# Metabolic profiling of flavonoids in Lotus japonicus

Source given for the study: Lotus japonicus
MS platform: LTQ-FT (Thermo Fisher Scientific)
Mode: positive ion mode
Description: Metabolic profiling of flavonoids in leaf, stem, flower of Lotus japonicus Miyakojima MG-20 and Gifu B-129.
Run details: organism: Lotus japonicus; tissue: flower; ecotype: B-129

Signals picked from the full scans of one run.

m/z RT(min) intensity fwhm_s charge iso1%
284.9154 15.83 3.9e3 38 - -
816.9860 15.90 2.5e4 70 1 33
1126.6372 15.90 4.8e3 34 - -
295.1501 15.96 3.3e4 16 - -
300.1055 15.96 2.8e4 16 - -
377.0416 15.96 1.5e4 35 - -
295.1476 15.96 7.7e3 35 - -
540.9472 15.96 7.6e3 62 - -
367.2295 15.96 4.7e3 211 - -
820.9765 15.96 3.8e3 24 - -
294.2639 16.03 2.0e4 92 - -
235.1805 16.03 1.8e4 109 - -
379.0386 16.03 1.1e4 62 - -
305.1412 16.03 5.2e3 66 - -
381.0746 16.03 4.5e3 32 - -
245.1145 16.09 6.3e3 36 - -
1123.7415 16.09 5.2e3 40 - -
348.1289 16.16 2.2e4 20 - -
480.1481 16.16 1.2e4 20 - -
369.0585 16.23 2.0e4 20 - -
294.2638 16.23 1.4e4 30 - -
379.8866 16.23 9.9e3 142 - -
224.1852 16.23 7.5e3 28 - -
284.9119 16.23 5.1e3 66 - -
551.3393 16.23 3.2e3 24 - -
287.1620 16.29 2.4e4 100 - -
1143.6605 16.29 1.3e4 210 - -
271.1881 16.36 1.7e4 97 - -
376.0334 16.36 1.3e4 39 - -
391.2836 16.36 7.2e3 16 - -
224.1859 16.36 5.4e3 39 - -
305.1469 16.36 4.0e3 24 - -
405.7119 16.36 3.3e3 28 - -
305.1427 16.42 7.0e3 31 - -
559.3626 16.49 7.2e3 153 - -
203.0951 16.49 4.1e3 113 - -
365.1056 16.56 2.3e4 101 - -
405.2079 16.56 1.1e4 79 - -
391.2845 16.56 1.1e4 15 - -
380.2205 16.56 9.0e3 203 - -
613.3212 16.56 8.9e3 79 - -
203.0946 16.56 6.8e3 51 - -
380.2245 16.56 6.7e3 103 - -
563.3428 16.56 6.5e3 67 - -
382.6504 16.62 3.3e4 13 - -
430.1558 16.62 2.3e4 13 - -
579.1711 16.62 2.3e4 13 - -
472.6821 16.62 1.6e4 13 - -
287.1619 16.66 2.3e4 19 - -
223.4633 16.66 6.8e3 51 - -
374.8999 16.71 4.7e3 102 - -
269.0899 16.75 2.7e4 10 - -
379.8871 16.81 9.9e3 165 - -
551.8548 16.81 8.1e3 71 - -
294.2639 16.87 3.4e4 22 - -
285.1640 16.87 4.3e3 75 - -
817.2029 17.00 1.6e4 24 - -
381.0747 17.08 8.0e3 30 - -
380.0275 17.08 5.1e3 38 - -
250.2093 17.15 9.1e3 28 - -
1140.5804 17.15 7.6e3 210 - -
561.8576 17.15 2.6e3 43 - -
1120.6864 17.15 2.6e3 24 - -
376.0334 17.21 1.4e4 40 - -
379.8819 17.21 1.0e4 225 - -
540.6126 17.21 8.2e3 51 3 122
367.2288 17.21 4.0e3 24 - -
405.7108 17.21 3.8e3 43 - -
427.0761 17.28 7.6e3 44 - -
284.9138 17.28 5.6e3 168 - -
287.1619 17.34 2.6e4 47 - -
609.2589 17.34 5.4e3 52 - -
829.8950 17.41 7.0e3 56 - -
1121.7327 17.41 4.3e3 28 - -
224.1855 17.47 6.9e3 64 - -
360.1458 17.47 5.1e3 71 - -
1102.6335 17.47 4.7e3 55 - -
383.0773 17.54 4.8e3 35 - -
266.2324 17.61 2.9e4 47 1 18
376.0336 17.61 1.5e4 47 - -
245.1148 17.61 8.4e3 23 - -
280.9199 17.61 4.7e3 68 - -
559.3669 17.61 4.1e3 31 - -
569.8189 17.67 2.3e4 270 - -
1118.6821 17.67 9.6e3 142 - -
1125.6130 17.67 5.1e3 32 - -
203.0956 17.67 4.4e3 28 - -
271.1880 17.73 2.2e4 66 - -
367.2302 17.73 4.3e3 20 - -
360.1502 17.80 2.3e4 168 - -
235.1805 17.80 1.7e4 31 - -
379.0386 17.80 1.2e4 49 - -
811.3958 17.80 7.1e3 55 - -
287.1619 17.87 3.1e4 32 - -
405.4544 17.87 4.8e3 79 - -
1141.5776 17.87 2.6e3 44 - -
365.1055 18.00 2.3e4 77 - -
460.1219 18.06 1.5e4 19 - -
1147.7604 18.06 1.2e4 23 - -
1103.6616 18.06 7.3e3 141 - -
570.8371 18.06 7.2e3 47 - -
559.8636 18.06 6.0e3 31 - -
365.1009 18.06 5.1e3 51 - -
569.8474 18.06 3.6e3 44 - -
300.0807 18.12 1.3e4 23 - -
380.2163 18.12 8.0e3 103 - -
305.1422 18.19 7.5e3 70 - -
1119.6833 18.19 7.1e3 37 - -
1127.6906 18.19 6.8e3 73 - -
381.0748 18.25 7.7e3 60 - -
284.9149 18.25 5.0e3 27 - -
450.1448 18.31 3.2e4 14 - -
427.2078 18.31 2.9e4 16 - -
207.1129 18.38 3.1e4 12 - -
508.1946 18.38 2.4e4 22 - -
254.1016 18.38 1.3e4 16 - -
207.1423 18.38 1.2e4 12 - -
647.2368 18.38 1.1e4 23 - -
358.0901 18.42 2.8e4 33 - -
485.2130 18.42 1.4e4 22 - -
207.1430 18.42 1.0e4 22 - -
551.3439 18.42 6.0e3 34 - -
1204.7976 18.42 5.8e3 27 - -
304.6408 18.47 2.2e4 112 - -
379.0385 18.47 1.5e4 15 - -
313.1395 18.47 6.9e3 19 - -
367.2299 18.47 4.5e3 27 - -
284.9166 18.58 3.7e3 21 - -
249.2061 18.64 3.2e4 30 - -
816.9851 18.64 1.7e4 35 - -
224.1857 18.64 6.0e3 42 - -
235.1805 18.68 1.9e4 28 - -
439.1926 18.75 3.2e4 18 - -
444.1479 18.75 2.5e4 15 - -
287.1619 18.75 2.1e4 68 - -
271.1879 18.75 2.0e4 15 - -
294.2639 18.75 1.7e4 29 - -
379.8890 18.75 1.2e4 141 3 59
380.2220 18.75 8.0e3 42 - -
374.8909 18.75 7.4e3 35 - -
1140.5808 18.75 6.1e3 49 - -
380.0277 18.75 5.0e3 18 - -
300.0826 18.81 1.3e4 20 - -
551.8548 18.81 1.1e4 34 - -
550.8407 18.81 1.0e4 49 - -
374.5647 18.81 8.5e3 117 - -
559.3542 18.81 4.7e3 24 - -
367.2342 18.81 3.5e3 21 - -
284.1105 18.88 2.9e4 19 - -
266.2327 18.88 2.9e4 108 - -
427.2079 18.88 1.9e4 23 - -
1146.7553 18.88 1.1e4 29 - -
378.0306 18.94 1.4e4 37 - -
207.1588 18.94 8.8e3 26 - -
1119.6803 18.94 6.8e3 29 - -
365.1056 19.01 2.4e4 22 - -
811.3971 19.01 1.1e4 30 - -
360.1502 19.07 2.4e4 60 - -
416.6257 19.07 2.2e4 21 - -
269.3461 19.07 1.9e4 18 - -
610.2714 19.07 1.6e4 86 - -
203.0942 19.07 5.5e3 69 - -
530.1941 19.13 3.7e4 18 2 53
400.6506 19.13 3.7e4 21 - -
659.7571 19.13 3.6e4 14 - -
304.6407 19.13 2.5e4 75 2 41
265.1021 19.13 1.8e4 14 - -
270.6009 19.13 1.4e4 18 - -
1109.6645 19.13 1.2e4 25 - -
405.4588 19.13 1.2e4 54 - -
374.8972 19.13 8.0e3 48 - -
269.0943 19.19 2.6e4 21 - -
269.3476 19.19 2.2e4 18 - -
563.1830 19.19 2.2e4 18 - -
547.6775 19.19 2.0e4 14 - -
557.1644 19.19 1.7e4 14 - -
405.4535 19.19 8.2e3 49 - -
1124.6093 19.19 8.2e3 196 - -
204.3184 19.19 7.2e3 14 - -
298.0732 19.19 5.6e3 18 - -
450.1447 19.25 3.5e4 29 - -
420.6227 19.25 2.2e4 18 - -
1102.6596 19.25 2.2e4 320 - -
552.1727 19.25 1.9e4 14 - -
1125.6415 19.25 1.8e4 56 - -
235.1802 19.25 1.4e4 29 - -
562.3340 19.31 2.1e4 62 - -
603.1710 19.31 1.9e4 21 - -
250.2095 19.31 1.1e4 33 - -
380.0324 19.37 3.2e4 267 - -
1127.6918 19.37 1.1e4 48 - -
746.3290 19.43 1.4e4 56 - -
559.3635 19.43 7.9e3 19 - -
266.2326 19.49 3.1e4 42 - -
271.1881 19.49 2.5e4 22 - -
377.0416 19.49 1.6e4 62 - -
294.2640 19.49 1.4e4 22 - -
562.8359 19.49 1.1e4 29 - -
420.1437 19.49 7.5e3 44 - -
562.8438 19.62 1.4e4 66 - -
